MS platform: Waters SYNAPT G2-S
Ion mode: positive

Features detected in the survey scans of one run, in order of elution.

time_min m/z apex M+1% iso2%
6.69 621.334 3.8e3 - -
6.69 678.173 3.3e3 - -
6.69 266.075 3.2e3 - -
6.69 280.118 2.9e3 - -
6.69 547.354 2.8e3 - -
6.69 303.170 1.8e3 - -
6.69 126.024 1.8e3 - -
6.69 502.260 1.6e3 - -
6.69 215.139 1.5e3 - -
6.69 470.266 1.4e3 - -
6.69 285.335 9.0e2 - -
6.77 142.066 8.2e3 - -
6.77 143.073 8.2e3 - -
6.77 132.081 7.9e3 - -
6.77 179.068 6.2e3 - -
6.77 243.044 6.0e3 - -
6.77 333.067 5.9e3 - -
6.77 265.035 4.8e3 - -
6.77 117.058 4.6e3 - -
6.77 115.055 3.8e3 - -
6.77 130.066 3.5e3 - -
6.77 249.061 3.1e3 - -
6.77 432.137 2.3e3 - -
6.77 125.072 1.5e3 - -
6.77 158.082 7.7e2 - -
6.83 353.183 8.8e3 - -
6.83 281.009 4.5e3 - -
6.83 112.113 3.2e3 - -
6.83 136.076 2.2e3 - -
6.91 285.180 1.8e3 - -
6.91 321.137 1.4e3 - -
6.91 145.076 8.3e2 - -
6.91 142.087 7.8e2 - -
6.91 527.242 6.5e2 - -
6.97 332.207 7.6e3 - -
6.97 360.077 7.4e3 - -
6.97 436.130 4.4e3 - -
6.97 134.118 4.2e3 - -
6.97 112.896 4.0e3 - -
6.97 231.074 3.6e3 - -
6.97 266.161 2.2e3 - -
6.97 252.171 1.9e3 - -
6.97 631.286 1.3e3 - -
6.97 317.092 1.3e3 - -
6.97 503.106 1.2e3 - -
6.97 234.064 1.1e3 - -
6.97 307.148 1.1e3 - -
6.97 255.092 9.2e2 - -
6.97 316.187 7.8e2 - -
7.04 496.339 8.6e3 32 -
7.04 162.113 7.2e3 - -
7.04 514.334 6.8e3 - -
7.04 144.066 5.4e3 - -
7.04 558.296 4.9e3 - -
7.04 186.076 4.6e3 - -
7.04 381.251 4.3e3 - -
7.04 562.323 3.9e3 43 -
7.04 126.056 3.8e3 - -
7.04 520.338 3.3e3 39 -
7.04 308.218 3.0e3 - -
7.04 560.309 2.9e3 - -
7.04 582.292 2.8e3 - -
7.04 375.223 2.8e3 - -
7.04 606.293 2.7e3 - -
7.04 178.144 2.5e3 - -
7.04 251.044 2.5e3 - -
7.04 168.066 2.4e3 - -
7.04 544.337 2.3e3 47 -
7.04 568.339 2.1e3 38 -
7.04 409.283 2.1e3 - -
7.04 518.323 2.1e3 - -
7.04 621.287 1.9e3 - -
7.04 298.187 1.7e3 - -
7.04 190.144 1.7e3 - -
7.04 290.206 1.6e3 - -
7.04 140.003 1.6e3 - -
7.04 844.523 1.5e3 - -
7.04 204.113 1.4e3 - -
7.04 129.103 1.2e3 - -
7.04 664.455 1.2e3 - -
7.04 171.150 1.2e3 - -
7.04 102.092 1.2e3 - -
7.04 272.197 1.1e3 - -
7.04 541.260 1.1e3 - -
7.04 439.193 9.3e2 - -
7.04 100.076 8.6e2 - -
7.04 395.169 7.8e2 - -
7.04 554.261 7.1e2 - -
7.04 126.092 7.1e2 - -
7.04 673.339 7.1e2 - -
7.04 487.507 6.6e2 - -
7.12 200.128 8.5e3 - -
7.12 228.123 6.2e3 - -
7.12 430.315 5.6e3 30 -
7.12 212.979 3.5e3 - -
7.12 591.317 3.1e3 - -
7.12 468.282 2.2e3 - -
7.12 391.207 2.2e3 - -
7.12 355.186 1.8e3 - -
7.12 518.317 1.5e3 - -
7.12 154.085 1.3e3 - -
7.12 168.087 1.2e3 - -
7.12 497.235 1.0e3 - -
7.18 297.178 4.3e3 - -
7.18 176.128 2.8e3 - -
7.18 292.202 2.3e3 - -
7.18 260.161 1.5e3 - -
7.18 347.316 1.4e3 - -
7.18 373.196 1.1e3 - -
7.26 299.137 6.1e3 - -
7.26 148.134 4.1e3 - -
7.26 328.039 1.3e3 - -
7.26 348.238 1.0e3 - -
7.32 132.102 9.3e3 - -
7.32 235.165 6.1e3 - -
7.32 159.066 4.9e3 - -
7.32 189.135 2.7e3 - -
7.32 174.039 2.6e3 - -
7.32 213.158 2.3e3 - -
7.32 241.174 1.4e3 - -
7.32 269.161 7.6e2 - -
7.40 130.086 4.4e2 - -
7.40 578.334 4.3e2 - -
7.46 133.032 7.2e3 - -
7.46 832.239 6.1e3 - -
7.46 760.218 4.1e3 51 -
7.46 256.965 3.5e3 - -
7.46 248.026 3.5e3 - -
7.46 171.077 2.7e3 - -
7.46 176.875 1.6e3 - -
7.46 821.403 1.4e3 - -
7.46 183.113 9.7e2 - -
7.46 120.102 7.6e2 - -
7.46 211.145 5.2e2 - -
7.46 498.287 4.8e2 - -
7.52 240.109 8.0e3 - -
7.52 357.278 4.5e3 - -
7.52 130.050 2.0e3 - -
7.52 593.305 1.8e3 - -
7.52 150.058 1.6e3 - -
7.52 629.308 4.1e2 - -
7.52 464.278 3.7e2 - -
7.60 439.100 1.5e3 - -
7.74 209.173 9.4e2 - -
7.79 398.030 9.4e3 - -
7.79 229.155 8.8e3 14 -
7.79 273.018 6.0e3 - -
7.79 795.056 5.5e3 - -
7.79 664.029 5.4e3 - -
7.79 148.004 4.9e3 - -
7.79 826.997 2.9e3 - -
7.79 812.030 2.8e3 - -
7.79 479.260 1.8e3 - -
7.79 222.172 8.1e2 - -
7.88 276.180 6.3e3 - -
7.88 244.111 4.6e3 - -
7.88 634.313 3.7e3 - -
7.88 318.190 1.8e3 - -
7.88 189.018 8.1e2 - -
7.88 537.166 4.0e2 - -
7.93 444.161 6.6e3 - -
7.93 208.170 5.4e3 - -
7.93 760.218 3.8e3 - -
7.93 241.081 2.2e3 - -
7.93 428.189 1.5e3 - -
7.93 385.279 1.4e3 - -
7.93 130.051 1.0e3 - -
7.93 293.121 1.0e3 - -
7.93 212.237 6.9e2 - -
7.93 181.170 6.7e2 - -
7.93 606.289 6.5e2 - -
7.93 368.425 6.2e2 - -
7.93 388.394 4.9e2 - -
7.93 689.367 4.9e2 - -
7.99 157.098 6.7e3 - -
7.99 344.032 6.4e3 - -
7.99 284.331 2.8e3 - -
7.99 158.997 2.3e3 - -
7.99 256.965 2.1e3 - -
7.99 219.018 1.7e3 - -
7.99 260.074 1.4e3 - -
7.99 245.972 1.0e3 - -
7.99 226.144 9.6e2 - -
7.99 154.050 7.5e2 - -
8.08 174.113 3.4e3 - -
8.08 513.899 1.8e3 - -
8.08 458.469 1.5e3 - -
8.08 374.043 1.2e3 - -
8.08 762.218 9.3e2 - -
8.14 265.112 8.7e3 - -
8.14 233.063 6.2e3 - -
8.14 511.900 5.2e3 - -
8.14 658.895 5.0e3 - -
8.14 674.869 3.9e3 - -
8.14 642.921 3.2e3 - -
8.14 366.901 3.0e3 - -
8.14 821.864 2.5e3 - -
8.14 799.876 2.5e3 - -
8.14 676.867 2.2e3 - -
8.14 350.927 1.8e3 - -
